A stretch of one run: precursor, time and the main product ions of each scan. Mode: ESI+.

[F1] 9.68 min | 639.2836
420.2356[7];451.2141[29];452.2184[8];465.2281[19];493.2644[13];494.2672[8];521.2575[8];522.2612[6];523.2350[6];538.2606[23];539.2621[10];565.2515[10];566.2487[12];639.2841[100].

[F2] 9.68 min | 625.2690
423.2177[22];437.2321[23];475.2114[24];477.2230[20];489.2177[11];519.2443[17];537.2571[21];550.2620[33];551.2626[17];566.2540[15];579.3006[22];580.2995[12];623.2908[29];625.2661[100].

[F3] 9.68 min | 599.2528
81.0671[21];95.0832[25];101.0766[15];107.0857[17];119.0873[20];203.1479[22];345.2547[27];369.1102[15];437.1967[13];483.1968[13];525.2158[16];597.3148[24];597.3499[18];599.2569[100].

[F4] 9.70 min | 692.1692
79.0538[18];121.1014[12];137.0569[15];511.2671[12];599.2255[12];600.1417[16];633.1465[14];642.1345[18];646.0931[12];673.4257[11];674.1486[13];676.1608[20];690.3262[16];692.1700[100].

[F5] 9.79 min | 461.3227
121.0994[8];124.0303[5];175.1507[6];181.0335[7];229.0936[6];234.1222[6];289.0570[6];337.2702[5];341.3287[6];405.3658[6];407.3889[6];441.3657[22];459.3914[13];461.3241[100].

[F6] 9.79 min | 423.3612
147.1174[19];175.1492[35];179.1461[17];189.1614[20];201.1292[21];231.2081[17];270.2379[16];334.1902[16];340.2716[17];374.2068[27];375.2926[100];405.3560[26];406.3547[26];423.3583[43].

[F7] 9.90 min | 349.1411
121.9996[7];122.1098[10];182.9809[7];183.0021[7];244.1768[7];245.0807[7];259.1025[10];265.1573[6];312.1189[6];316.0595[6];328.1853[9];347.2578[14];347.2958[8];349.1443[100].

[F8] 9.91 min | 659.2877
225.0826[4];246.1297[3];255.0454[3];337.1606[4];403.1970[4];554.0584[3];565.1517[3];610.2872[3];625.4398[4];656.3243[3];657.3064[5];657.3910[6];657.4746[3];659.2880[100].

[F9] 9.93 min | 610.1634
453.1092[12];534.1122[21];535.1090[11];536.1169[12];548.1293[13];549.1326[20];564.1589[92];565.1600[31];566.1561[48];567.1650[18];582.1727[29];583.1736[14];584.1666[14];610.1656[100].

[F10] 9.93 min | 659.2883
127.1226[72];171.1189[62];313.1672[61];313.2105[98];335.2040[75];369.7705[59];407.1464[64];423.3547[89];433.1988[69];469.3731[67];567.1544[66];611.1754[77];657.2859[100];657.4233[75].

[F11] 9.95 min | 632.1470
295.1955[29];313.2086[19];314.2093[5];331.2171[12];460.1888[4];486.2084[5];503.2398[4];551.4365[21];573.2510[12];574.2589[9];629.3118[10];629.4434[7];630.3085[8];632.1469[100].

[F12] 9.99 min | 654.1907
479.1266[9];492.1052[10];494.1520[47];495.1533[16];496.1549[22];506.1146[18];507.1154[9];508.1180[11];521.1359[9];594.1704[100];595.1703[35];596.1684[41];597.1703[12];654.1915[23].

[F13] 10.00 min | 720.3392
123.0425[7];446.2076[11];460.2150[9];474.1989[7];517.2437[9];545.2343[27];560.2617[20];599.4967[15];618.3113[8];646.2883[12];661.3243[100];662.3270[37];663.3418[10];720.3383[87].

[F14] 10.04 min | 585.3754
221.1423[11];251.1191[20];335.2591[12];385.1385[10];395.3560[11];401.1687[13];465.2075[10];490.2291[15];533.2523[15];582.2751[24];583.2410[12];583.3559[31];583.4337[11];585.3820[100].

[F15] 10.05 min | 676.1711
350.1456[7];435.2129[8];543.1957[12];594.1653[8];600.1555[100];601.1562[46];602.1516[57];603.1673[9];616.1821[7];644.1420[26];645.1417[11];646.1361[21];661.3839[7];676.1732[76].

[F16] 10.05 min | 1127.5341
434.2391[3];435.2514[4];447.2159[7];460.2208[2];461.2359[3];507.2751[5];533.2540[9];534.2558[3];535.2697[100];536.2725[35];537.2783[5];593.2739[41];594.2775[18];595.2838[2].

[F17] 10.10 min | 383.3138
123.0436[3];164.0858[4];183.0537[4];209.0775[4];215.0732[6];257.0840[9];258.0845[4];266.2079[3];313.1452[16];323.1852[4];328.2894[4];381.1874[5];381.2984[11];383.3142[100].

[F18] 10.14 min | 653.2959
465.2282[13];466.2295[8];493.2586[35];494.2623[11];495.2616[9];523.2327[9];537.2429[18];538.2560[11];551.2639[17];565.2797[17];566.2842[63];567.3011[22];594.1677[10];653.2966[100].

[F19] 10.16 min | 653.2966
421.2340[11];493.2585[19];494.1548[16];494.2625[16];537.2432[18];551.2569[13];561.2186[12];566.2843[52];567.2927[25];594.1675[13];595.1747[16];596.1768[12];651.3198[17];653.2952[100].

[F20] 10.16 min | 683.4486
349.1983[21];473.1903[9];495.2316[11];512.2722[18];539.2678[9];575.2791[9];581.2651[14];635.2913[13];641.3026[32];642.3078[22];663.2932[13];681.2935[25];681.4212[15];683.4465[100].

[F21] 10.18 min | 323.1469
155.0903[8];183.0801[22];193.0942[8];209.0889[8];211.0737[7];227.0968[9];253.0957[11];259.0948[9];281.0769[33];284.2992[14];297.1051[12];303.3086[7];321.2407[7];323.1455[100].

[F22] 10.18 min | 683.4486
473.2156[12];495.2400[14];510.2686[13];511.2686[13];535.2308[12];575.2665[54];576.2676[40];635.2882[100];636.2977[45];641.2977[44];642.2979[22];681.3310[19];681.4107[18];683.4503[45].

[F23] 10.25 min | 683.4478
229.0839[5];243.1041[2];259.1694[2];335.2582[4];342.2434[3];349.1990[34];350.2011[6];405.2271[7];406.2259[3];502.2808[3];502.7722[2];613.2433[2];681.4308[2];683.4495[100].

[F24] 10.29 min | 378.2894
75.0080[15];79.0106[17];95.0864[24];107.0772[15];112.0291[71];131.0013[73];223.0979[15];257.0812[21];313.1417[100];323.2328[36];341.2434[31];359.2436[17];359.3120[21];378.2888[93].

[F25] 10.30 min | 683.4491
181.0856[3];249.1060[3];317.2158[2];349.2010[24];350.2053[4];405.2266[13];406.2299[4];487.2148[3];635.2739[5];636.2857[7];680.4868[3];681.3630[3];681.4380[4];683.4505[100].

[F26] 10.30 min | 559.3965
113.0563[2];119.0870[2];209.0871[3];254.1665[2];256.0621[2];259.0862[2];259.1946[4];311.1470[3];335.2582[4];378.7855[2];480.2770[2];532.2730[2];556.9377[2];559.3994[100].

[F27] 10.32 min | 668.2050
492.1030[19];493.1099[14];494.1512[55];495.1552[20];496.1518[24];506.1187[15];507.1170[8];508.1136[8];520.1295[12];594.1692[100];595.1731[54];596.1686[43];597.1764[19];668.2050[42].

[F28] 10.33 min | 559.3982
101.0719[11];223.0948[13];226.0471[19];229.0811[11];298.0713[11];314.2765[11];336.0780[13];399.7837[11];422.1938[14];445.1804[12];502.3526[21];508.1066[14];557.3686[15];559.4008[100].

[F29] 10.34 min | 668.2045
492.0990[8];494.1510[55];495.1521[16];495.2343[10];496.1491[16];506.1153[20];508.1116[9];521.1332[12];522.1365[8];594.1675[100];595.1725[34];596.1680[49];597.1697[18];668.2064[48].

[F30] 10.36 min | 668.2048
492.0997[13];494.1522[41];495.1560[10];496.1508[24];506.1158[10];508.1084[9];521.1398[14];523.1373[7];594.1667[100];595.1714[41];595.2477[5];596.1650[44];597.1677[21];668.2059[49].

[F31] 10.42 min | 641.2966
89.0581[26];123.0402[19];263.1953[14];381.0994[14];435.2123[20];476.2091[13];562.2937[14];571.2859[14];578.2927[19];599.2866[54];638.3012[100];639.3157[34];639.4623[19];641.3013[44].

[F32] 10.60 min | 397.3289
85.0950[6];125.0982[6];135.1178[13];137.1301[5];145.0998[6];147.1214[7];187.0130[5];200.0284[7];216.1905[6];280.2030[5];312.8682[6];373.9430[6];395.3763[7];397.3287[100].

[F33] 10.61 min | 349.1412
81.0292[13];83.0865[11];132.9632[11];173.9713[14];189.0016[13];191.0385[13];194.9758[10];217.1069[14];235.1701[18];245.0680[10];246.1260[10];326.8851[12];336.1601[13];349.1441[100].

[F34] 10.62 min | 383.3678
133.1022[27];135.1149[32];137.0595[43];147.0352[21];161.1378[48];175.1503[26];215.0311[23];217.0505[22];242.0564[33];257.0824[94];286.1288[23];292.1482[25];313.1414[100];383.3670[64].

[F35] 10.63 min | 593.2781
191.1034[9];287.0552[7];349.1418[9];365.2616[7];420.2196[7];431.1847[11];434.2534[9];445.1969[8];460.2245[8];492.2631[7];533.2525[22];534.2555[11];591.2742[10];593.2789[100].

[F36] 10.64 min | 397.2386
125.1310[4];126.1346[2];145.0738[2];149.0579[2];185.0630[3];197.1207[3];199.1502[2];209.1439[3];321.0679[2];337.1665[2];372.7286[4];374.2383[3];395.1563[4];397.2384[100].

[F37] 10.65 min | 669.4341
97.0983[8];147.0458[22];283.2465[6];331.1905[7];333.2019[13];389.2300[9];421.3260[6];441.3737[74];442.2709[6];442.3743[25];666.4394[7];667.3303[12];667.4543[100];669.4293[78].

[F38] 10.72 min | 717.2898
304.2603[10];306.2789[12];470.0982[9];579.3091[10];601.2482[12];602.2527[10];613.2440[10];629.2856[16];630.2871[27];631.2820[25];632.2869[10];672.3108[13];714.4987[11];717.2910[100].

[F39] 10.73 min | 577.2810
421.2375[9];433.2019[12];433.2386[8];434.2399[7];446.2077[7];447.2181[7];460.2241[9];461.2312[19];533.2526[10];549.2849[12];550.2868[6];561.2863[64];562.2863[24];577.2820[100].

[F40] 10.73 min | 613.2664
137.0588[16];161.0886[11];263.0684[12];270.8740[8];341.1234[11];397.2086[12];409.1983[11];425.1996[11];451.2207[17];525.2440[11];526.2515[14];553.2637[19];554.2350[11];613.2623[100].

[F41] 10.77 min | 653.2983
407.2184[21];422.2476[34];549.2571[22];549.2903[31];566.2904[35];567.2993[25];576.2744[25];578.2877[53];579.2897[30];607.3293[28];635.2841[23];650.3016[23];651.3124[55];653.3027[100].

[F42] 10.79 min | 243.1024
128.0609[5];131.0488[8];155.0860[6];159.0445[6];173.0599[11];175.0362[8];177.0542[6];186.0670[6];187.0391[25];189.0546[54];190.0578[6];201.0546[17];211.0736[5];243.1031[100].

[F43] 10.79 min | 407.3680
107.0860[15];109.1012[15];137.1360[15];161.1395[11];189.1639[22];203.1804[11];217.1931[15];257.2213[12];258.2328[12];271.2410[14];294.6825[11];361.3532[14];405.2599[19];407.3710[100].

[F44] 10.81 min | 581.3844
133.0991[8];179.9660[9];193.0811[9];270.1745[9];276.1354[10];283.1056[9];411.7243[9];433.1194[10];545.4587[9];548.0614[8];561.2863[20];579.3051[14];579.3872[14];581.3879[100].

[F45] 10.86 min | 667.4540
123.0430[4];190.9037[4];229.0885[4];333.2024[27];334.2103[4];335.2552[10];389.2279[6];390.2249[6];460.2204[5];664.3210[7];664.4365[6];664.5092[4];665.4849[16];667.4542[100].

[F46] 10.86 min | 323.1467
155.0792[14];159.0792[19];223.7579[14];239.0698[18];243.0517[13];255.0646[16];264.0834[13];281.0888[23];285.2817[13];289.7021[15];299.8879[13];321.1249[14];321.1632[22];323.1454[100].

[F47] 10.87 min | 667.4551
123.1149[2];315.1891[3];333.2031[16];334.2069[3];335.2615[4];389.2292[8];390.2347[2];581.3771[4];650.2974[2];664.3188[2];664.4279[2];664.9371[4];665.4766[6];667.4542[100].

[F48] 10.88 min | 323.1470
142.0582[11];189.0556[9];239.0666[14];255.0693[11];281.0800[45];285.1097[9];285.2893[12];290.1860[10];297.1107[9];299.0934[9];300.2059[10];300.7016[9];321.1421[10];323.1489[100].

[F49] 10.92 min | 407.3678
131.0857[19];133.1019[31];147.1174[41];149.1328[24];163.1449[49];171.0336[19];181.0850[31];193.1241[21];220.2231[24];249.1831[22];271.2473[23];323.2141[20];405.3287[38];407.3716[100].

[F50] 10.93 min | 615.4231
181.0820[3];281.1759[5];294.1850[2];307.1545[3];335.2605[4];337.2006[6];405.7265[2];555.3223[2];612.2764[2];612.4260[3];613.2627[3];613.3188[3];613.4648[6];615.4248[100].

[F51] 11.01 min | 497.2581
94.0765[32];123.0392[56];127.0394[41];157.0158[33];166.9988[32];174.9928[51];179.0353[32];225.0465[33];227.0551[50];228.0358[38];335.1554[100];335.2556[63];336.1490[89];495.3201[34].

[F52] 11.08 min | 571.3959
147.1178[13];197.0752[12];235.1520[13];280.2650[22];298.2755[16];327.1557[13];345.2413[19];531.2258[11];551.4417[11];552.4964[48];553.5127[16];569.2831[15];569.4063[20];571.3942[100].

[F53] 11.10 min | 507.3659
97.1016[3];137.0993[3];183.0387[5];199.1305[4];229.0824[6];229.1423[4];251.0798[6];251.1369[5];299.0826[4];414.2112[4];502.2343[4];505.3119[5];505.3852[4];507.3681[100].

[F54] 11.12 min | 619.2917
445.2383[4];459.2411[5];473.2372[7];474.2413[6];475.2451[4];487.2529[18];488.2502[9];490.2621[4];559.2740[8];560.2799[8];561.2778[5];591.2612[5];617.4849[7];619.2935[100].

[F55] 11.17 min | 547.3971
137.0999[6];212.0514[5];243.1061[11];267.1160[5];337.1605[6];391.2504[5];421.3347[30];422.3332[11];433.2058[5];458.3831[6];533.2790[5];545.3474[7];545.4639[11];547.3965[100].

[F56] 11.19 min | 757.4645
111.0437[12];133.0999[8];137.0599[100];231.1730[11];249.1880[41];277.1794[52];613.3027[8];613.4491[93];614.4506[53];615.4598[23];620.2941[11];631.4597[19];632.4450[12];754.5640[9].

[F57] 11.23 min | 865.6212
157.1049[3];167.1065[3];397.2173[3];461.2368[4];483.4020[4];517.1441[3];529.1538[4];621.3051[8];643.2872[16];644.2914[5];677.2322[6];702.7994[3];815.2682[3];865.6164[100].

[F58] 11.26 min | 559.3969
107.0858[6];109.1044[7];279.1556[8];337.2720[6];425.2440[4];517.3361[7];517.3723[5];519.3401[5];542.4816[4];557.2654[11];557.2970[7];557.3594[8];557.4387[55];559.3954[100].

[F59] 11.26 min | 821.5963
179.0340[2];267.1057[4];309.1728[2];405.2269[3];442.3532[2];479.3434[2];481.3688[3];483.3497[9];484.3412[6];485.3595[19];486.3568[9];487.3715[2];819.6014[3];821.5953[100].

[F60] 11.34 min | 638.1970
452.1096[17];453.1134[52];454.1140[22];455.1090[21];466.1212[16];467.1326[18];564.1575[93];565.1656[27];566.1570[38];610.1993[100];611.1973[37];612.1996[47];613.1951[17];638.1957[90].

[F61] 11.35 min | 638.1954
453.1154[68];454.1092[14];455.1098[30];467.1267[15];520.0853[17];534.1110[26];549.1288[16];564.1598[81];565.1605[52];566.1537[48];610.2010[100];611.2022[59];612.1990[41];638.1960[82].

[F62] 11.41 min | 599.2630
123.0433[1];259.0988[1];483.1794[4];484.1815[2];498.2032[2];499.2083[1];571.2307[1];572.2280[1];597.3060[1];597.4313[1];599.2631[100].

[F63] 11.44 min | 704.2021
183.0447[1];236.1477[1];313.2685[1];317.2479[1];573.4720[1];574.4904[2];577.5207[1];588.1190[1];647.4578[1];672.1603[1];701.3118[1];701.5515[1];702.4578[1];704.2021[100].

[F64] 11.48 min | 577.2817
391.1935[7];405.2084[5];406.2123[11];420.2296[7];421.2426[19];461.2005[6];476.2207[12];488.2220[7];489.2236[7];503.2432[60];504.2490[26];549.2874[76];550.2921[31];577.2818[100].

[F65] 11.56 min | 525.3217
110.0311[4];123.0394[2];207.0982[3];245.1226[2];265.0829[6];470.3909[2];482.1906[2];485.3645[6];507.4453[2];522.3940[3];522.6094[5];523.2357[3];523.2891[2];525.3201[100].

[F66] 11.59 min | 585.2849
159.1161[7];211.1563[5];223.2083[5];259.0926[5];323.1576[5];325.0678[6];332.2342[5];343.2204[5];365.1550[9];447.2012[5];582.4135[5];583.3885[8];583.4308[11];585.2872[100].

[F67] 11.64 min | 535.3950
180.0706[3];205.1595[4];237.1076[3];279.1550[6];281.1761[4];281.2990[3];282.2789[5];347.1819[3];367.1362[6];521.3900[3];533.2327[3];533.3026[3];533.4106[8];535.3965[100].

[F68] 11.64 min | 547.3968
119.0837[6];121.1066[3];135.1199[5];138.0282[3];181.1196[3];185.0433[3];227.1417[3];235.1288[8];291.1535[8];291.1937[13];544.4313[4];545.3447[3];545.4248[6];547.3971[100].

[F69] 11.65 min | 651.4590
171.1033[14];219.2135[9];225.0739[10];249.1466[9];251.1237[12];269.1367[10];302.6896[9];389.1750[9];447.3587[13];481.3881[12];588.4733[10];600.4487[9];648.4542[9];651.4557[100].

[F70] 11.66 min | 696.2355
363.2151[31];419.2418[24];479.1248[21];494.1514[81];495.1550[37];496.1546[36];506.1154[34];507.1190[22];521.1357[29];573.4880[24];622.1987[100];623.2042[50];624.1976[47];696.2347[53].

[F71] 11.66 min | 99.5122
78.9990[22];79.9953[18];88.0049[45];97.0101[100];98.0081[24].

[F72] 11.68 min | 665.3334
444.2278[14];473.2322[18];503.2410[19];549.2893[27];550.2917[13];559.2733[72];560.2655[27];561.2795[19];587.2714[29];619.2958[53];620.2925[20];662.4724[12];663.4840[11];665.3360[100].

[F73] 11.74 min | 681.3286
420.2294[13];421.2367[8];479.2415[7];503.2441[57];504.2458[23];549.2839[20];550.2902[8];552.4958[27];553.5031[15];593.2751[59];594.2758[32];607.2855[7];635.2792[13];681.3260[100].

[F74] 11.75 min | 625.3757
391.1888[5];406.2115[7];407.2332[7];477.2340[6];497.4207[9];549.2899[14];550.2933[5];551.3056[5];577.2858[8];578.2859[7];579.2890[8];622.3107[11];623.3204[57];625.3724[100].

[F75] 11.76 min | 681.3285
406.2088[14];503.2446[54];504.2418[30];521.2653[10];549.2850[36];552.4969[56];553.5107[15];593.2736[47];594.2851[30];607.2992[9];635.2820[18];636.2967[14];679.5278[8];681.3258[100].

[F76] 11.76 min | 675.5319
280.2659[7];503.2384[10];549.2815[7];552.4974[23];553.5062[8];593.2719[7];657.5129[4];658.5226[4];672.4785[4];673.4047[4];673.4409[4];673.4940[8];673.5343[7];675.5319[100].

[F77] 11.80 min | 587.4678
81.0690[19];95.0843[16];117.0727[12];121.1026[18];135.1178[20];140.1124[11];171.1157[12];298.2694[10];336.2632[17];345.2443[11];569.4553[11];570.4561[13];585.4202[12];587.4734[100].

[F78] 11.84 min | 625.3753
109.1012[6];173.1278[10];367.1719[7];461.2143[7];497.4258[8];562.2870[6];581.2828[8];593.2681[7];622.3058[30];623.2740[16];623.3179[16];623.4644[8];623.7646[10];625.3751[100].

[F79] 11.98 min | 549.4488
119.0884[5];133.0996[5];248.2369[4];260.2353[36];272.2646[5];278.2419[6];280.2716[4];293.2090[15];532.4731[44];533.4819[11];546.4487[5];547.4316[12];547.4991[4];549.4467[100].

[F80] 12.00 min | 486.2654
91.0402[20];113.0997[18];123.0424[21];203.0257[20];310.0976[100];311.0979[17];335.1473[17];358.1477[46];359.6503[20];360.1492[20];367.6775[18];483.2573[21];483.2854[18];484.2657[23].

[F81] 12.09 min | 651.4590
93.0677[5];203.1779[4];277.1862[5];317.2070[12];341.3025[5];373.2316[9];550.3909[3];592.4913[8];611.4837[6];617.4730[10];618.4838[3];648.4904[7];649.3472[3];651.4579[100].

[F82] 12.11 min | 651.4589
117.0785[7];149.0950[6];238.9585[7];248.1730[7];250.1270[7];317.2103[19];373.2273[10];381.1846[7];492.0997[7];611.4614[7];647.4788[7];648.5222[6];649.4785[14];651.4602[100].

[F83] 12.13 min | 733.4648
137.0602[26];175.1158[5];203.1776[6];221.1944[5];231.1786[10];277.1794[33];278.1885[12];459.2332[5];589.4432[100];590.4505[32];591.4686[13];607.4691[7];608.4600[14];731.5140[8].

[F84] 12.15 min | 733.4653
81.0697[4];137.0595[29];161.0934[4];183.0368[4];231.1776[7];249.1870[6];277.1825[32];589.4456[100];590.4479[47];592.4501[5];607.4634[15];608.4569[12];609.4661[7];731.5767[6].

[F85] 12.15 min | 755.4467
123.0408[13];147.1157[8];277.1714[10];313.2760[9];322.3045[10];329.2180[8];335.1790[19];335.2641[8];337.2633[12];373.2002[14];629.4402[100];630.4466[47];647.4474[11];755.4547[59].

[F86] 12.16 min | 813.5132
116.0697[2];159.1166[2];229.0888[2];505.2781[2];533.2681[12];534.2894[3];535.2812[6];536.3023[4];617.5109[2];637.4764[6];638.4902[2];670.7712[2];810.6121[2];813.5126[100].

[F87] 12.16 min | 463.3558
81.0688[18];107.0838[12];109.1040[10];133.1007[9];157.1035[10];175.1507[10];191.1820[11];293.1364[13];403.3635[18];407.3633[14];429.3588[10];461.3576[11];461.3997[10];463.3547[100].

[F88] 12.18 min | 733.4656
135.1174[7];137.0596[44];138.0628[7];165.0886[7];173.1355[7];231.1728[10];249.1863[13];277.1807[17];589.4453[100];590.4504[36];591.4509[10];607.4578[14];608.4865[7];731.5523[7].

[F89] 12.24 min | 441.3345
95.0845[6];171.0130[6];179.0646[6];193.0817[7];197.0792[6];211.0931[7];235.1286[9];237.1124[5];251.1392[6];385.3372[6];439.2043[9];439.3201[6];439.3942[6];441.3382[100].

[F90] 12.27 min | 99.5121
88.0044[97];95.5098[13];97.0104[100];99.5132[31].

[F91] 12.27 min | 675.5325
123.0408[5];133.1033[7];180.1806[7];291.1573[6];377.2318[4];387.1784[5];479.3461[6];507.3170[5];657.5212[17];659.5308[8];672.5374[5];673.4099[6];673.5125[26];675.5286[100].

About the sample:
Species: Citrus sinensis
Acquired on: maXis 4G
Preparation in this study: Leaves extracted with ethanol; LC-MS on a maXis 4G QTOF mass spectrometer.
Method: maXis 4G LC-MS
Material: leaf
Extract: ethanol
Title: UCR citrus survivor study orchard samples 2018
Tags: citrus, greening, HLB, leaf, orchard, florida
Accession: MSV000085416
